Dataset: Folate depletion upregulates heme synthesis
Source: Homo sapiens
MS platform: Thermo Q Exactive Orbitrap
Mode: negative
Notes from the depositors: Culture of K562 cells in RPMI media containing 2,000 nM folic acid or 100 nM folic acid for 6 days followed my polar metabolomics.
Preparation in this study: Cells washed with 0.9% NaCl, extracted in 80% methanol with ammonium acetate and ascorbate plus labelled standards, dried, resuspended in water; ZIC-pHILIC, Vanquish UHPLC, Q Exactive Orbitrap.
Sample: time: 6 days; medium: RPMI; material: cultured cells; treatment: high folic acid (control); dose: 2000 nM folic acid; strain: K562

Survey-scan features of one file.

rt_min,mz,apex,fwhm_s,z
19.02,546.823,8.5e6,21,1
19.02,268.924,6.8e6,26,-
19.02,140.978,5.9e6,34,-
19.02,559.815,4.7e6,18,1
19.02,738.759,3.4e6,19,1
19.02,771.747,2.9e6,19,-
19.02,791.742,2.6e6,19,1
19.02,453.850,1.8e6,19,-
19.02,908.708,9.7e5,19,-
19.02,296.907,9.5e5,26,-
19.04,632.794,4.2e6,18,-
19.06,162.960,3.3e7,30,1
19.06,312.914,3.9e6,27,-
19.06,897.707,1.2e6,21,1
19.10,184.968,2.2e6,34,-
19.10,272.921,1.5e6,26,-
19.10,96.988,9.9e5,32,-
19.49,244.905,1.4e6,10,1
19.53,204.913,3.3e6,13,1
19.53,94.981,1.4e6,15,-
19.56,138.941,3.1e6,22,-
19.56,72.970,3.1e6,9,-
19.56,260.879,1.3e6,12,1
19.56,182.931,1.1e6,22,1
19.67,220.887,6.4e6,20,1
19.67,276.853,2.7e6,18,1
19.67,358.799,1.9e6,20,1
19.67,139.975,1.1e6,11,-
19.67,95.986,1.1e6,11,-
19.67,414.766,9.4e5,20,1
19.75,116.959,2.2e7,26,-
19.75,236.861,1.8e7,17,1
19.75,198.905,5.6e6,22,1
19.75,154.915,5.4e6,20,1
19.75,72.970,5.3e6,17,-
19.75,160.949,5.3e6,26,1
19.75,292.827,5.0e6,17,1
19.75,374.773,3.1e6,16,1
19.75,336.817,2.0e6,16,1
19.75,118.957,1.7e6,26,-
19.77,430.740,1.2e6,15,1
19.78,95.986,9.8e5,13,-
20.04,100.985,1.1e6,22,-
20.18,94.981,1.4e6,37,-
